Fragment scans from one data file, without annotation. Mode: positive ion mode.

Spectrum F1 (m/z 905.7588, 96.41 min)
- 184.0728: 7030
- 185.0758: 884
- 277.2161: 748
- 341.3045: 728
- 491.3721: 633
- 507.4013: 599
- 508.4064: 783
- 534.4214: 651
- 575.5029: 1290
- 576.5049: 3210
- 588.4691: 775
- 590.4826: 991
- 613.4819: 952
- 614.4846: 1960
- 615.4966: 914
- 616.4981: 928
- 627.5320: 1711
- 628.5363: 10000
- 629.5402: 1428
- 770.6350: 769
- 852.7128: 1471
- 870.7237: 3476

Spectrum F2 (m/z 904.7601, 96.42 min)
- 184.0731: 5762
- 277.2156: 792
- 341.3059: 608
- 467.3707: 590
- 491.3712: 1036
- 493.3885: 426
- 505.3876: 710
- 507.4037: 771
- 531.4030: 754
- 533.4181: 698
- 575.5011: 3838
- 576.5053: 500
- 587.4650: 812
- 589.4827: 1172
- 613.4808: 2123
- 615.4948: 744
- 627.5332: 10000
- 628.5346: 2144
- 769.6335: 632
- 851.7092: 943
- 869.7202: 2239
- 870.7245: 610

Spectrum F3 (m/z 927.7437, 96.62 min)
- 95.0858: 401
- 275.2001: 382
- 293.2106: 1421
- 294.2148: 956
- 325.0015: 393
- 367.2442: 399
- 576.5077: 461
- 599.5020: 2131
- 600.5051: 4451
- 601.5135: 1109
- 611.4622: 377
- 627.4620: 442
- 628.4658: 1243
- 629.4780: 4390
- 630.4795: 10000
- 631.4856: 1512
- 632.4969: 1272
- 651.5282: 395
- 892.7102: 1043
- 893.7200: 479
- 910.7189: 1160
- 927.7363: 784

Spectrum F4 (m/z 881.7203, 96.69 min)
- 184.0728: 7524
- 185.0755: 1066
- 603.5355: 163
- 604.5372: 1033
- 605.5377: 152
- 881.7169: 10000

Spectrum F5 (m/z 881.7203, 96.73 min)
- 184.0730: 7485
- 185.0767: 873
- 603.5353: 448
- 604.5384: 1190
- 605.5416: 257
- 881.7164: 10000

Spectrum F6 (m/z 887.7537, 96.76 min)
- 46.0653: 386
- 245.2254: 211
- 261.2206: 520
- 262.2235: 327
- 269.2257: 610
- 341.3052: 2233
- 342.3072: 211
- 343.2635: 201
- 571.4684: 452
- 572.4760: 740
- 573.4855: 473
- 574.4899: 798
- 597.4896: 544
- 598.4891: 1235
- 627.5339: 10000
- 628.5362: 2118
- 834.7023: 272
- 852.7142: 6733
- 853.7147: 671

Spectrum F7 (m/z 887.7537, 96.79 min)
- 46.0656: 319
- 189.1624: 204
- 243.2092: 235
- 245.2256: 255
- 261.2218: 607
- 262.2240: 393
- 269.2265: 535
- 287.2368: 209
- 341.3049: 2145
- 342.3084: 225
- 343.2641: 258
- 571.4688: 385
- 572.4767: 751
- 573.4865: 468
- 574.4910: 795
- 597.4877: 712
- 598.4903: 1394
- 627.5340: 10000
- 628.5374: 2507
- 834.7043: 399
- 852.7148: 7271
- 853.7157: 696

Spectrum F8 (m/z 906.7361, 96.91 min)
- 86.0960: 188
- 184.0733: 7803
- 629.5401: 397
- 906.7297: 10000

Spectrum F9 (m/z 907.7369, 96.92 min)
- 86.0961: 171
- 184.0731: 7339
- 185.0760: 792
- 547.4727: 224
- 873.6894: 157
- 907.7322: 10000

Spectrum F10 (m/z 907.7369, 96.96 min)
- 184.0730: 6919
- 185.0764: 967
- 547.4699: 248
- 873.6926: 144
- 907.7321: 10000

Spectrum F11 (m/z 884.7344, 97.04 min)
- 46.0653: 386
- 184.0735: 518
- 239.1784: 345
- 257.1891: 964
- 259.2053: 431
- 267.2088: 339
- 283.0193: 700
- 283.2045: 798
- 285.2263: 1245
- 521.4567: 373
- 547.4719: 4619
- 549.4861: 1954
- 569.4556: 1459
- 575.5020: 3230
- 576.5073: 326
- 593.4557: 1577
- 595.4736: 491
- 601.5176: 649
- 621.4897: 645
- 625.5193: 547
- 849.6935: 10000
- 850.6993: 1881

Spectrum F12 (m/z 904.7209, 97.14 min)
- 46.0655: 586
- 184.0729: 6562
- 203.1778: 213
- 341.3038: 630
- 493.3896: 269
- 575.4996: 242
- 577.5165: 380
- 587.4639: 225
- 613.4808: 316
- 627.5332: 10000
- 628.5369: 2466
- 869.7194: 234
- 904.7140: 8315

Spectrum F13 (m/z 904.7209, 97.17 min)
- 46.0655: 374
- 184.0733: 6675
- 341.3060: 612
- 575.5052: 226
- 577.5180: 550
- 587.4669: 324
- 613.4836: 348
- 627.5339: 10000
- 628.5368: 2224
- 869.7206: 264
- 904.7156: 7393

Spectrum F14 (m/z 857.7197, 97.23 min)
- 184.0731: 8550
- 185.0766: 1541
- 561.4495: 248
- 612.4706: 213
- 857.7152: 10000

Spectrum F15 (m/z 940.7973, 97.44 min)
- 46.0655: 10000
- 261.2185: 259
- 595.4711: 293
- 597.4875: 701
- 599.4999: 300
- 877.7269: 1995
- 878.7284: 468
- 940.7931: 2465

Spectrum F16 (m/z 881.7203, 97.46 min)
- 86.0964: 210
- 184.0732: 7759
- 185.0760: 918
- 604.5346: 288
- 881.7190: 10000

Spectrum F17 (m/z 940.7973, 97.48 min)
- 46.0655: 10000
- 243.2097: 292
- 261.2224: 317
- 359.1655: 231
- 597.4872: 1186
- 599.5002: 555
- 877.7255: 2576
- 878.7269: 599
- 922.7853: 220
- 940.7946: 2343

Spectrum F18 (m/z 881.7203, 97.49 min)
- 184.0729: 7344
- 185.0766: 865
- 604.5378: 375
- 881.7179: 10000

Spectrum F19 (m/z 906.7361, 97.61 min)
- 86.0961: 297
- 184.0733: 8364
- 467.3689: 168
- 493.3862: 184
- 577.5153: 511
- 589.4814: 229
- 615.4956: 309
- 627.5337: 413
- 628.5350: 403
- 629.5405: 773
- 871.7320: 214
- 906.7289: 10000

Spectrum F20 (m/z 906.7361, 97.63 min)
- 184.0730: 8398
- 577.5171: 396
- 578.5182: 206
- 589.4832: 321
- 615.4941: 320
- 627.5321: 380
- 628.5362: 199
- 629.5392: 619
- 871.7347: 192
- 906.7294: 10000

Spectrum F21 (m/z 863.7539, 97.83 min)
- 95.0843: 383
- 163.1467: 377
- 243.2094: 1060
- 244.2135: 440
- 261.2207: 4216
- 262.2246: 2747
- 339.2918: 322
- 545.4568: 1019
- 546.4565: 2097
- 547.4670: 357
- 549.4882: 1638
- 550.4908: 3562
- 572.4749: 1167
- 573.4849: 773
- 574.4913: 1254
- 599.5020: 1077
- 600.5063: 2783
- 603.5344: 10000
- 604.5369: 2134
- 810.7050: 1061
- 828.7142: 7881
- 829.7150: 1085

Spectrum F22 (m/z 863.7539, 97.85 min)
- 243.2109: 1254
- 244.2136: 536
- 261.2204: 4126
- 262.2256: 2301
- 314.2756: 451
- 317.2495: 514
- 545.4549: 1534
- 546.4587: 2313
- 549.4875: 2402
- 550.4895: 3950
- 571.4696: 678
- 572.4745: 1953
- 573.4804: 768
- 574.4911: 1340
- 599.5021: 1477
- 600.5066: 2881
- 601.5104: 432
- 603.5342: 10000
- 604.5346: 2111
- 810.7037: 1317
- 828.7141: 8926
- 829.7202: 917

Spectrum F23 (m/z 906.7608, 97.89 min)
- 184.0729: 10000
- 277.2163: 1822
- 313.2710: 276
- 339.2894: 292
- 351.2541: 317
- 467.3730: 1827
- 493.3878: 1603
- 507.4043: 760
- 533.4227: 457
- 577.5184: 3627
- 578.5204: 943
- 589.4818: 3261
- 590.4824: 362
- 615.4967: 3222
- 616.4988: 451
- 627.5332: 593
- 628.5381: 603
- 629.5406: 1567
- 771.6429: 297
- 853.7240: 920
- 871.7361: 2287
- 872.7394: 740

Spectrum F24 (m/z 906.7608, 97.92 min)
- 184.0734: 10000
- 259.2061: 443
- 277.2159: 1861
- 355.0676: 442
- 467.3739: 1618
- 493.3882: 1946
- 507.4034: 1009
- 533.4194: 767
- 571.4708: 388
- 577.5186: 4398
- 578.5212: 782
- 589.4818: 3475
- 590.4825: 586
- 615.4961: 4053
- 616.5007: 737
- 627.5330: 599
- 628.5365: 565
- 629.5429: 1300
- 771.6472: 420
- 853.7263: 1073
- 871.7360: 3189
- 872.7377: 655

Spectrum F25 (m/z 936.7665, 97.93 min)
- 46.0659: 1131
- 95.0849: 457
- 285.2206: 1527
- 293.2255: 500
- 309.2196: 543
- 311.2363: 1067
- 313.2703: 414
- 337.2719: 490
- 573.4871: 1678
- 574.4904: 563
- 575.5024: 1237
- 597.4811: 611
- 599.5023: 7026
- 600.5065: 1169
- 619.4719: 582
- 621.4860: 2266
- 623.4996: 809
- 645.4865: 1160
- 647.4984: 925
- 883.7137: 476
- 901.7268: 10000
- 902.7296: 2101

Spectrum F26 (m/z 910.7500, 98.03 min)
- 46.0657: 416
- 121.1001: 323
- 265.1940: 464
- 267.2092: 355
- 283.0185: 657
- 283.2060: 1815
- 285.2214: 1115
- 309.2194: 426
- 311.2564: 331
- 313.2747: 498
- 547.4706: 452
- 549.4874: 1840
- 573.4852: 1914
- 574.4862: 399
- 575.5020: 10000
- 576.5055: 868
- 595.4703: 856
- 619.4711: 1080
- 621.4856: 612
- 650.5175: 365
- 875.7104: 5771
- 876.7116: 1256

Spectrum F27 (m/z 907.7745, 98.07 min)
- 184.0728: 10000
- 221.0825: 1373
- 277.2158: 3458
- 355.0712: 2260
- 429.0880: 2239
- 430.0886: 2460
- 507.4017: 1480
- 508.4080: 2082
- 533.4186: 1227
- 534.4214: 2473
- 577.5165: 2635
- 578.5198: 7039
- 589.4810: 2526
- 590.4854: 4700
- 597.4858: 1847
- 611.4645: 2011
- 613.4832: 1315
- 615.4969: 2223
- 616.4989: 5748
- 772.6470: 1279
- 854.7282: 2132
- 872.7380: 6042

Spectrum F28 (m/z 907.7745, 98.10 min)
- 184.0733: 10000
- 185.0763: 1208
- 221.0840: 1232
- 277.2163: 2637
- 355.0704: 1390
- 429.0876: 1990
- 430.0902: 1628
- 507.4036: 2126
- 508.4070: 2236
- 533.4210: 1340
- 534.4227: 2549
- 577.5164: 2713
- 578.5211: 5618
- 589.4819: 2478
- 590.4839: 4389
- 597.4869: 2008
- 611.4667: 1690
- 613.4815: 2095
- 615.4988: 1911
- 616.5010: 7484
- 854.7313: 1992
- 872.7379: 6067

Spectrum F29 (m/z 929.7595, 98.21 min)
- 46.0656: 789
- 293.2109: 2986
- 294.2147: 1428
- 575.5014: 477
- 578.5198: 646
- 601.5176: 2791
- 602.5212: 5566
- 603.5298: 2139
- 604.5390: 475
- 613.4814: 711
- 629.4771: 4907
- 630.4793: 10000
- 630.5472: 1116
- 631.4912: 5732
- 631.5607: 511
- 632.4958: 9219
- 633.4996: 770
- 652.5339: 537
- 653.5502: 748
- 894.7244: 1807
- 895.7372: 509
- 912.7333: 1217

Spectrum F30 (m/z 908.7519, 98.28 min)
- 184.0740: 1193
- 277.2157: 10000
- 283.0184: 2192
- 508.4066: 1153
- 534.4260: 1218
- 577.5153: 928
- 578.5211: 2240
- 579.5252: 2791
- 590.4824: 1423
- 591.4874: 1595
- 597.4888: 5728
- 598.4955: 1205
- 603.5327: 944
- 611.4651: 7979
- 613.4806: 8594
- 614.4839: 1510
- 616.5009: 1254
- 617.5037: 1514
- 649.5128: 1022
- 873.7445: 2476
- 891.7029: 4521
- 908.7438: 2949

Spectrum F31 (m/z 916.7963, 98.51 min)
- 46.0655: 10000
- 261.2201: 715
- 571.4720: 307
- 573.4871: 242
- 575.5025: 435
- 597.4866: 271
- 598.4915: 303
- 599.5004: 374
- 853.7274: 1702
- 854.7278: 323
- 881.7436: 620
- 916.7948: 2048

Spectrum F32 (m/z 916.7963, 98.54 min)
- 46.0655: 10000
- 74.0957: 200
- 261.2206: 882
- 571.4708: 204
- 573.4855: 461
- 575.5020: 895
- 597.4888: 481
- 598.4885: 249
- 599.4962: 492
- 853.7267: 1702
- 854.7243: 358
- 881.7466: 920
- 916.7927: 2245

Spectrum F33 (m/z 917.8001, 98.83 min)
- 46.0654: 10000
- 47.0689: 320
- 261.2224: 374
- 262.2224: 268
- 573.4904: 209
- 574.4908: 431
- 575.5020: 267
- 576.5068: 490
- 597.4851: 320
- 598.4881: 495
- 836.7177: 225
- 854.7289: 2018
- 855.7245: 305
- 882.7502: 456
- 917.7946: 2080

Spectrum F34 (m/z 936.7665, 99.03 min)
- 46.0656: 333
- 95.0852: 322
- 225.1640: 350
- 265.1938: 409
- 283.2048: 897
- 285.2213: 507
- 291.2101: 569
- 309.2198: 2139
- 313.2737: 526
- 337.2719: 522
- 339.2883: 501
- 573.4875: 642
- 575.5023: 10000
- 576.5053: 1412
- 599.5024: 1097
- 601.5181: 2661
- 602.5198: 431
- 619.4705: 844
- 621.4855: 1354
- 645.4853: 698
- 901.7261: 5889
- 902.7277: 1234

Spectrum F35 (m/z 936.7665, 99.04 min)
- 46.0649: 400
- 109.1012: 356
- 147.1169: 282
- 173.1327: 292
- 265.1949: 357
- 267.2105: 292
- 283.2055: 971
- 291.2104: 759
- 309.2207: 2173
- 337.2747: 385
- 339.2885: 370
- 573.4841: 536
- 575.5029: 10000
- 576.5049: 1190
- 599.5031: 1196
- 601.5177: 2336
- 602.5190: 479
- 619.4694: 955
- 621.4856: 1105
- 645.4874: 627
- 901.7267: 5986
- 902.7274: 1113

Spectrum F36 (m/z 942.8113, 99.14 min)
- 46.0655: 10000
- 74.0969: 289
- 184.0733: 3284
- 185.0762: 435
- 261.2218: 482
- 597.4863: 469
- 599.5059: 316
- 601.5181: 399
- 879.7408: 1915
- 880.7405: 430
- 942.8059: 3228

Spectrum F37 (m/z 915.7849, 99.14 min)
- 46.0653: 401
- 243.2101: 220
- 261.2208: 1108
- 262.2243: 475
- 597.4856: 851
- 598.4894: 1469
- 599.5013: 678
- 600.5062: 985
- 601.5148: 301
- 602.5201: 715
- 862.7365: 285
- 880.7460: 10000
- 881.7476: 1137

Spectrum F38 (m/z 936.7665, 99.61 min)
- 46.0654: 337
- 81.0697: 314
- 109.1007: 305
- 213.1629: 333
- 267.2092: 453
- 285.2221: 617
- 291.2116: 1028
- 309.2214: 2642
- 313.2743: 559
- 337.2747: 428
- 575.5015: 10000
- 576.5054: 861
- 599.5061: 394
- 601.5135: 412
- 603.5338: 430
- 619.4699: 330
- 619.5272: 449
- 621.4864: 618
- 645.4858: 950
- 647.4987: 308
- 901.7258: 4211
- 902.7283: 643

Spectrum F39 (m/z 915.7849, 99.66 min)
- 261.2209: 721
- 262.2239: 335
- 597.4859: 703
- 598.4897: 1404
- 599.4998: 589
- 600.5060: 912
- 601.5162: 489
- 602.5214: 994
- 862.7357: 428
- 880.7457: 10000
- 881.7471: 1110

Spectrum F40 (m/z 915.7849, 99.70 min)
- 46.0653: 343
- 243.2107: 215
- 261.2218: 765
- 262.2247: 276
- 597.4860: 629
- 598.4896: 1555
- 599.4999: 594
- 600.5055: 854
- 601.5167: 451
- 602.5211: 1080
- 862.7339: 492
- 880.7455: 10000
- 881.7468: 1133

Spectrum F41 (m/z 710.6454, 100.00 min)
- 46.0654: 10000
- 161.1336: 239
- 343.2223: 438
- 369.3512: 4382
- 370.3549: 412
- 411.3452: 251
- 551.5006: 239

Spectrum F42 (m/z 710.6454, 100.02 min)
- 46.0655: 10000
- 369.3512: 3718
- 370.3552: 503

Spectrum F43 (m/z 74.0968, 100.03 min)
- 41.0258: 367
- 42.0349: 274
- 44.0497: 3201
- 45.0571: 395
- 46.0654: 10000
- 56.9332: 272
- 74.0964: 1241

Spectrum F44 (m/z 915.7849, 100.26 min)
- 46.0658: 1091
- 259.2051: 793
- 260.2081: 677
- 261.2204: 276
- 287.2336: 501
- 288.2393: 243
- 575.5052: 258
- 576.5063: 688
- 577.5143: 307
- 597.4858: 732
- 598.4891: 1785
- 599.5010: 406
- 600.5076: 372
- 601.5159: 263
- 602.5214: 293
- 603.5322: 559
- 604.5372: 1190
- 623.4976: 371
- 624.5073: 381
- 862.7327: 515
- 880.7462: 10000
- 881.7463: 1006

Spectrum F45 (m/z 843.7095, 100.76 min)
- 69.0694: 480
- 81.0694: 348
- 83.0852: 350
- 135.1161: 452
- 161.1302: 320
- 179.1431: 1427
- 259.2057: 343
- 277.2166: 7505
- 278.2181: 972
- 285.2412: 347
- 369.3507: 556
- 414.3859: 468
- 549.4868: 10000
- 550.4905: 1428
- 561.4497: 4514
- 562.4538: 352
- 587.4648: 4443
- 588.4650: 787
- 589.4805: 2629
- 615.4979: 5454
- 616.5021: 663
- 843.7168: 3228

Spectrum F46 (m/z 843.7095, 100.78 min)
- 57.0690: 287
- 71.0858: 248
- 95.0843: 551
- 111.1151: 241
- 121.1002: 246
- 179.1419: 1494
- 259.2040: 295
- 277.2163: 7837
- 278.2190: 640
- 369.3481: 386
- 414.3866: 573
- 549.4863: 10000
- 550.4886: 1472
- 561.4493: 3176
- 562.4576: 486
- 587.4658: 4863
- 588.4675: 788
- 589.4814: 2383
- 590.4862: 507
- 615.4975: 4343
- 616.4995: 627
- 843.7180: 2983

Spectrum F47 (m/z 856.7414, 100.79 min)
- 57.0687: 103
- 86.0596: 195
- 95.0851: 167
- 123.1165: 125
- 261.2204: 446
- 262.2233: 191
- 313.2719: 160
- 526.4679: 138
- 544.4773: 109
- 545.4532: 360
- 573.4855: 280
- 574.4905: 435
- 578.5199: 234
- 597.4853: 141
- 599.5031: 523
- 600.5067: 1111
- 601.5132: 200
- 625.5161: 105
- 628.5370: 104
- 744.6252: 99
- 838.7308: 301
- 856.7452: 10000

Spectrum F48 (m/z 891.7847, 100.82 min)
- 71.0857: 313
- 163.1475: 454
- 243.2100: 1440
- 244.2150: 544
- 261.2212: 5488
- 262.2244: 2759
- 313.2732: 335
- 314.2771: 380
- 573.4872: 1669
- 574.4902: 4404
- 575.4984: 761
- 576.5052: 639
- 577.5182: 1516
- 578.5217: 2981
- 599.5028: 1871
- 600.5054: 5078
- 601.5136: 687
- 602.5219: 604
- 631.5569: 438
- 838.7345: 938
- 856.7458: 10000
- 857.7489: 993

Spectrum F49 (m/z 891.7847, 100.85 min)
- 163.1487: 300
- 233.2258: 306
- 243.2108: 1285
- 244.2140: 476
- 261.2209: 5767
- 262.2238: 2145
- 313.2744: 331
- 317.2466: 251
- 573.4868: 1910
- 574.4897: 4058
- 575.4975: 547
- 576.5052: 597
- 577.5176: 1383
- 578.5217: 3101
- 579.5273: 399
- 599.5016: 1965
- 600.5058: 4514
- 601.5120: 458
- 602.5209: 513
- 838.7338: 920
- 856.7451: 10000
- 857.7475: 1316

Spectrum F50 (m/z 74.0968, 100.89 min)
- 44.0498: 1694
- 45.0578: 739
- 46.0656: 10000
- 56.9345: 666
- 74.0971: 3069

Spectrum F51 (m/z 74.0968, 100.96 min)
- 44.0501: 4067
- 45.0573: 840
- 46.0654: 10000
- 56.9341: 486
- 58.0654: 243
- 59.0368: 234
- 74.0961: 2944

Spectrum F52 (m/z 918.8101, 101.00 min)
- 46.0654: 10000
- 243.2115: 261
- 261.2209: 1284
- 573.4875: 918
- 577.5173: 870
- 599.5037: 1028
- 600.5051: 427
- 837.7325: 204
- 855.7426: 1609
- 856.7446: 344
- 883.7644: 534
- 900.7998: 248
- 918.8109: 2693

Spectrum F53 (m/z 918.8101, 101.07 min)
- 46.0654: 10000
- 243.2084: 232
- 261.2212: 1261
- 339.2902: 209
- 573.4884: 745
- 577.5164: 994
- 578.5186: 241
- 599.5009: 1256
- 837.7287: 214
- 855.7411: 2004
- 856.7393: 345
- 883.7616: 838
- 918.8066: 3145

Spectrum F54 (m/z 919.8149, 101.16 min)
- 46.0655: 10000
- 47.0686: 550
- 74.0965: 466
- 261.2207: 1318
- 262.2236: 471
- 573.4891: 343
- 574.4915: 765
- 577.5150: 537
- 578.5222: 977
- 599.5038: 723
- 600.5046: 1223
- 602.5143: 251
- 631.4879: 202
- 838.7350: 484
- 856.7441: 2537
- 857.7466: 266
- 884.7698: 487
- 901.8043: 357
- 919.8116: 2896

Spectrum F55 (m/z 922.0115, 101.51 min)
- 46.0645: 126
- 88.1125: 132
- 95.0851: 61
- 337.2746: 58
- 600.5091: 51
- 604.5391: 61
- 605.5417: 51
- 615.4839: 63
- 639.4985: 71
- 759.4372: 55
- 922.0091: 10000

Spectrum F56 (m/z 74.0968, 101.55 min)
- 42.0344: 364
- 44.0497: 4387
- 46.0653: 10000
- 56.9343: 237
- 74.0956: 1478

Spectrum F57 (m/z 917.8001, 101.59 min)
- 46.0658: 387
- 163.1478: 295
- 243.2094: 645
- 244.2126: 349
- 261.2208: 2668
- 262.2245: 1687
- 265.2497: 202
- 339.2905: 268
- 340.2913: 322
- 599.5024: 2703
- 600.5054: 5327
- 601.5115: 776
- 602.5189: 638
- 603.5352: 814
- 604.5359: 1626
- 864.7496: 524
- 882.7612: 10000
- 883.7647: 1152

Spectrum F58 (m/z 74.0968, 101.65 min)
- 44.0500: 5029
- 45.0579: 239
- 46.0654: 10000
- 56.9344: 229
- 58.0292: 255
- 74.0965: 3804

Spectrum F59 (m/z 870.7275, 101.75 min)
- 67.0543: 378
- 99.0801: 410
- 135.1169: 1161
- 179.1428: 3774
- 180.1461: 1267
- 277.2154: 10000
- 278.2189: 5747
- 279.2219: 430
- 352.2534: 349
- 575.5008: 3035
- 576.5051: 7373
- 577.5071: 377
- 587.4633: 911
- 588.4679: 2155
- 589.4805: 3181
- 590.4828: 4634
- 591.4854: 401
- 613.4802: 1613
- 614.4849: 5840
- 615.4930: 1522
- 616.5003: 2426
- 870.7200: 1182

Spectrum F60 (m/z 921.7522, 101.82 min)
- 639.4960: 126
- 921.7497: 10000

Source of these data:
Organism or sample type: Homo sapiens
MS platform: 6545 Q-TOF LC/MS
Run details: dose: 40 uL injection
Study: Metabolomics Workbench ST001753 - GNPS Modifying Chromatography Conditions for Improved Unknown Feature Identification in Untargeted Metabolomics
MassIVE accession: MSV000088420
